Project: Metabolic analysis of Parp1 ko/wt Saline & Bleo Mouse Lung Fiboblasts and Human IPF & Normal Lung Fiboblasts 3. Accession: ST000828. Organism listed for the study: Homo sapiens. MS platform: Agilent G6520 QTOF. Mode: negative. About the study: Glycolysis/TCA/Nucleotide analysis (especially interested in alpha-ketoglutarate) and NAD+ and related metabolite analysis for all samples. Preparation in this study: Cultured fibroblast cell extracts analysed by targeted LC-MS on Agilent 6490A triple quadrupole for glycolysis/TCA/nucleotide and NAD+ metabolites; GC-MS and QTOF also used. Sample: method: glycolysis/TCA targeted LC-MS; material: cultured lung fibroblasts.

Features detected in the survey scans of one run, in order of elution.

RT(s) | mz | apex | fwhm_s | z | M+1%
444 | 298.998 | 9.6e2 | 8 | - | -
444 | 497.128 | 9.3e2 | 38 | - | -
445 | 203.084 | 9.2e2 | 13 | - | -
446 | 121.032 | 1.2e3 | 68 | - | -
446 | 375.216 | 7.1e2 | 17 | - | -
447 | 233.120 | 1.9e3 | 10 | - | -
447 | 208.072 | 1.0e3 | 47 | - | -
447 | 223.019 | 7.5e2 | 16 | - | -
447 | 485.119 | 7.2e2 | 25 | - | -
448 | 354.231 | 1.1e3 | 25 | - | -
448 | 154.944 | 9.9e2 | 18 | - | -
448 | 318.099 | 9.7e2 | 9 | - | -
449 | 148.042 | 8.9e2 | 11 | - | -
450 | 218.139 | 8.3e2 | 22 | - | -
450 | 337.124 | 7.3e2 | 7 | - | -
450 | 311.168 | 7.3e2 | 37 | - | -
451 | 369.226 | 1.2e3 | 32 | - | -
451 | 121.034 | 1.1e3 | 10 | - | -
451 | 192.985 | 8.9e2 | 17 | - | -
452 | 175.093 | 2.7e3 | 9 | - | -
454 | 598.306 | 1.7e3 | 27 | - | -
455 | 663.316 | 1.6e3 | 18 | - | -
455 | 319.091 | 1.4e3 | 17 | - | -
455 | 910.557 | 8.7e2 | 15 | 1 | 64
455 | 194.093 | 7.2e2 | 9 | - | -
457 | 271.206 | 1.5e3 | 29 | - | -
457 | 595.286 | 1.5e3 | 20 | - | -
457 | 889.581 | 1.1e3 | 18 | - | -
457 | 540.140 | 7.8e2 | 45 | - | -
458 | 608.319 | 1.5e3 | 27 | - | -
458 | 711.625 | 1.2e3 | 20 | 1 | 51
459 | 891.592 | 1.2e3 | 22 | - | -
459 | 425.148 | 1.1e3 | 22 | - | -
460 | 129.091 | 2.0e3 | 44 | - | -
460 | 193.052 | 1.6e3 | 28 | - | -
460 | 318.098 | 9.7e2 | 9 | - | -
460 | 409.179 | 8.0e2 | 6 | - | -
461 | 145.086 | 2.1e3 | 20 | - | -
461 | 347.009 | 9.9e2 | 48 | - | -
461 | 199.167 | 8.7e2 | 14 | - | -
461 | 490.294 | 8.4e2 | 26 | - | -
461 | 893.608 | 8.2e2 | 37 | - | -
461 | 185.116 | 7.8e2 | 15 | - | -
462 | 61.988 | 3.2e3 | 18 | - | -
462 | 890.590 | 2.2e3 | 26 | - | -
462 | 888.573 | 2.1e3 | 21 | - | -
462 | 884.541 | 1.3e3 | 19 | - | -
462 | 357.930 | 1.1e3 | 9 | - | -
462 | 242.170 | 1.1e3 | 21 | - | -
462 | 796.022 | 1.0e3 | 86 | - | -
462 | 603.958 | 9.2e2 | 12 | - | -
462 | 387.014 | 9.1e2 | 18 | - | -
462 | 481.963 | 8.8e2 | 13 | - | -
462 | 113.021 | 8.5e2 | 50 | - | -
462 | 969.001 | 8.0e2 | 92 | - | -
462 | 223.017 | 7.9e2 | 11 | - | -
462 | 469.943 | 7.7e2 | 44 | - | -
462 | 881.518 | 7.7e2 | 19 | - | -
463 | 233.118 | 2.4e3 | 37 | - | -
463 | 882.527 | 1.7e3 | 15 | 1 | 62
463 | 247.038 | 1.4e3 | 20 | - | -
463 | 573.291 | 9.0e2 | 23 | - | -
463 | 269.248 | 8.3e2 | 33 | - | -
463 | 251.159 | 7.5e2 | 9 | - | -
464 | 409.175 | 8.6e2 | 20 | - | -
464 | 593.978 | 7.1e2 | 18 | - | -
465 | 243.084 | 1.1e3 | 20 | - | -
466 | 703.444 | 1.5e3 | 15 | 1 | 60
466 | 892.603 | 1.4e3 | 43 | - | -
466 | 1008.005 | 1.1e3 | 222 | - | -
466 | 305.024 | 8.7e2 | 17 | - | -
466 | 154.947 | 8.0e2 | 20 | - | -
466 | 318.107 | 7.9e2 | 12 | - | -
467 | 880.517 | 9.1e2 | 18 | - | -
468 | 253.216 | 1.7e3 | 50 | - | -
468 | 171.008 | 1.1e3 | 16 | - | -
468 | 183.008 | 9.3e2 | 19 | - | -
469 | 171.133 | 2.4e3 | 24 | - | -
469 | 390.197 | 1.9e3 | 40 | - | -
469 | 159.101 | 1.7e3 | 20 | - | -
469 | 684.605 | 1.0e3 | 11 | - | -
469 | 317.207 | 9.4e2 | 13 | - | -
469 | 425.142 | 9.2e2 | 16 | - | -
469 | 196.076 | 8.6e2 | 10 | - | -
469 | 391.208 | 7.3e2 | 23 | - | -
469 | 239.077 | 7.2e2 | 20 | - | -
470 | 189.126 | 1.5e3 | 29 | - | -
470 | 269.243 | 8.8e2 | 7 | - | -
470 | 485.120 | 7.5e2 | 16 | - | -
471 | 172.958 | 1.4e3 | 62 | - | -
472 | 285.100 | 2.6e3 | 283 | - | -
472 | 157.085 | 8.9e2 | 43 | - | -
473 | 235.178 | 1.0e3 | 38 | - | -
473 | 249.031 | 9.7e2 | 11 | - | -
473 | 298.999 | 8.2e2 | 29 | - | -
474 | 173.093 | 3.1e3 | 73 | - | -
474 | 148.029 | 1.8e3 | 12 | - | -
474 | 858.526 | 1.3e3 | 30 | 1 | 49
475 | 861.547 | 1.3e3 | 27 | - | -
475 | 299.005 | 8.1e2 | 14 | - | -
